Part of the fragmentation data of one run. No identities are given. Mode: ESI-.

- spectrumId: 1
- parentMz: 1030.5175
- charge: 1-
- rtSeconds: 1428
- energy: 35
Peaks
527.403=43
554.362=142
557.374=67
656.441=38
668.567=43
686.427=114
745.561=77
811.584=84
841.507=255
853.456=38
871.506=127
883.425=389
884.306=42
901.650=999
988.485=87
1000.663=410
1012.504=252
1013.540=59

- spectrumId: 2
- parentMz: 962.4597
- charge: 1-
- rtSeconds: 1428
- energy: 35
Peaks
539.427=143
551.424=39
570.369=37
636.354=60
654.410=66
666.433=138
684.367=424
702.424=117
830.531=60
847.413=97
914.505=121
918.625=761
926.516=88
927.328=32
932.599=122
944.479=999
945.526=222

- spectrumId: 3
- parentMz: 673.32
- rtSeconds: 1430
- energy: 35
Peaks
241.184=67
353.373=45
397.320=168
415.265=68
499.287=139
526.332=64
527.364=127
544.361=506
631.370=126
638.482=95
655.409=233
656.461=999

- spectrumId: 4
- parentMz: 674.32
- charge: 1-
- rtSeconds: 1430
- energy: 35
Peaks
241.256=58
353.346=37
397.309=156
398.376=35
415.323=63
499.322=165
500.322=39
526.352=74
527.381=140
544.451=547
545.426=112
631.385=99
632.418=32
638.399=98
639.404=36
655.633=382
656.411=999
657.439=303

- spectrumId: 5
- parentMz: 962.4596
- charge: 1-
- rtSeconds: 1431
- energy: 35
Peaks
539.372=136
569.429=33
570.462=51
636.600=110
654.433=83
666.515=160
684.401=427
702.437=203
829.236=33
830.457=61
847.507=133
914.524=122
918.675=599
926.520=53
927.519=41
932.587=147
944.495=999
945.551=275

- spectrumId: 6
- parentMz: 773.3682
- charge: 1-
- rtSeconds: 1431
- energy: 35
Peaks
354.265=39
672.471=33
685.440=87
686.467=41
711.464=87
712.404=49
729.424=999
730.457=488
755.457=82
756.512=48

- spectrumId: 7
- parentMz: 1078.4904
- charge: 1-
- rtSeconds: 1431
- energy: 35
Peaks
672.421=999

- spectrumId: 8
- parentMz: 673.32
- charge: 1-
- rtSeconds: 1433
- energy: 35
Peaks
241.191=51
257.076=32
353.323=40
370.224=34
397.334=189
415.341=77
499.368=172
526.345=69
527.342=133
544.376=562
631.476=142
638.388=111
655.603=384
656.423=999

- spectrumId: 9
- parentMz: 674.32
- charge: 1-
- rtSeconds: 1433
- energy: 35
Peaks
241.237=50
370.266=30
397.307=144
398.379=40
415.410=56
499.348=152
500.460=34
526.371=51
527.351=120
544.403=453
545.482=138
631.402=97
632.395=34
638.409=98
639.459=33
655.423=238
656.394=999
657.377=291

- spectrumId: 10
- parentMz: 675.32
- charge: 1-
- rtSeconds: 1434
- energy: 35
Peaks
397.332=90
398.288=120
416.265=50
500.293=141
501.320=60
527.353=75
528.330=111
529.455=49
544.387=87
545.390=378
546.454=235
632.386=91
633.485=72
639.375=99
640.497=60
656.520=275
657.407=999
658.353=538

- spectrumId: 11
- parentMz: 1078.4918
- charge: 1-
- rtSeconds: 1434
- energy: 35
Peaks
672.478=999

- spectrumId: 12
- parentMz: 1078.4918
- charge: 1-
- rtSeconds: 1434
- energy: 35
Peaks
672.406=999
673.444=783

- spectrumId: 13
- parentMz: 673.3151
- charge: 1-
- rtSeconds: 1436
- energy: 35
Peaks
241.188=49
397.295=133
398.298=37
415.332=49
499.351=176
500.326=34
526.355=57
527.362=101
544.401=422
545.484=112
631.378=94
632.448=32
638.409=92
639.404=31
655.400=191
656.384=999
657.430=285

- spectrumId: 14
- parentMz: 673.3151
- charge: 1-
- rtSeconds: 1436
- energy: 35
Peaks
397.244=57
398.292=112
416.295=37
499.305=32
500.321=124
501.420=30
527.383=74
528.349=93
544.357=97
545.387=387
546.490=109
632.368=79
633.465=42
639.422=105
640.441=33
656.588=331
657.443=999
658.492=252

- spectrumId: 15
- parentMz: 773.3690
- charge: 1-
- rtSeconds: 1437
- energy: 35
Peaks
685.327=78
711.428=87
729.417=999
755.521=77

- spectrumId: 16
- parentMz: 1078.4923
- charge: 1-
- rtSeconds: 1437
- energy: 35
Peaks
672.406=999

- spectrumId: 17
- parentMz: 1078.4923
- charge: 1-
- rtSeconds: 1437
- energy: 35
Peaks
672.428=999
673.442=378

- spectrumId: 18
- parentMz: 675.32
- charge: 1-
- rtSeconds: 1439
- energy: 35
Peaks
241.124=42
397.268=61
398.295=98
416.327=34
499.499=49
500.340=109
527.371=59
528.350=116
544.405=91
545.411=373
546.387=117
632.415=100
633.397=39
639.443=89
640.429=36
656.411=209
657.374=999
658.376=333

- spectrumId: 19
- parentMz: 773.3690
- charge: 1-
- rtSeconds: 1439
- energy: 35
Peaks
672.410=42
685.471=110
699.428=37
711.546=82
729.436=999
755.444=98

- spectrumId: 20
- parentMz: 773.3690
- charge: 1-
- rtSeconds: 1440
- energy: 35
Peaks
354.355=98
429.274=39
672.484=92
673.257=40
685.386=135
686.159=44
711.495=133
712.366=41
729.434=999
730.468=916
743.243=39
755.570=36
756.355=110

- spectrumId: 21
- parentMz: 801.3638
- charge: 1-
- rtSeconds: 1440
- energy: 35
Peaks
330.207=76
415.373=66
429.356=95
470.304=71
502.320=170
509.240=79
526.310=75
527.371=76
567.451=49
610.356=49
618.263=108
624.319=88
636.408=233
654.459=326
672.467=999
765.403=222
771.622=107
783.382=964

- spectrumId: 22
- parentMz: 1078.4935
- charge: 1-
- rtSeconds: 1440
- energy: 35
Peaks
672.419=999
673.417=425

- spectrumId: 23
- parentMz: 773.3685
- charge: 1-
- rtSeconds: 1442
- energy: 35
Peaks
354.386=34
672.388=31
685.378=104
699.557=36
711.389=115
729.427=999
755.448=119

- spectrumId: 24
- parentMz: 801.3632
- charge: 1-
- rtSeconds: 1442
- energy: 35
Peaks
330.246=54
429.372=64
470.285=43
502.404=165
509.368=64
527.363=52
544.382=48
557.463=90
585.333=45
618.374=103
636.431=134
642.488=42
654.398=359
672.498=954
765.309=213
771.449=75
782.861=108
783.552=999

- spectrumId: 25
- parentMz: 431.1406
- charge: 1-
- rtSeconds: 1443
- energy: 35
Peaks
142.922=38
161.000=999
179.004=223
251.135=43
258.170=41
262.728=132
280.973=75
340.953=276

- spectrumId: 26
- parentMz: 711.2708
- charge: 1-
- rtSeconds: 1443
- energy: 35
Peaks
408.366=37
426.278=60
453.369=178
537.316=167
540.263=51
564.288=465
565.279=36
582.421=999
632.400=36
669.377=427
676.287=58
693.606=375
694.417=348

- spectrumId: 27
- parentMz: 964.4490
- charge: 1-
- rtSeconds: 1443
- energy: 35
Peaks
287.301=32
398.345=38
558.411=999
945.542=85
946.451=50

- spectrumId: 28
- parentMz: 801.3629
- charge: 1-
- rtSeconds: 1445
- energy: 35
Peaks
330.381=38
429.294=56
502.423=90
503.309=31
509.301=90
527.051=75
544.360=30
592.316=42
618.301=53
635.755=31
636.435=145
654.414=228
672.367=758
753.374=44
765.375=255
771.507=65
783.381=999

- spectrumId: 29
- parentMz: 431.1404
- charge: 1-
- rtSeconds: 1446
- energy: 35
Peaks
160.999=999
179.046=305
258.194=50
262.897=126
280.938=70
302.244=90
340.873=139
387.358=71
412.469=32

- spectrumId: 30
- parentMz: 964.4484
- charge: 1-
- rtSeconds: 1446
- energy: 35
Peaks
287.252=52
558.453=999
945.475=65
946.546=32

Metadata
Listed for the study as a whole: food metagenome, blank sample
MS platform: LTQ-FT (Thermo Fisher Scientific)
Sample: food: Yogurt; organism: food metagenome
Title: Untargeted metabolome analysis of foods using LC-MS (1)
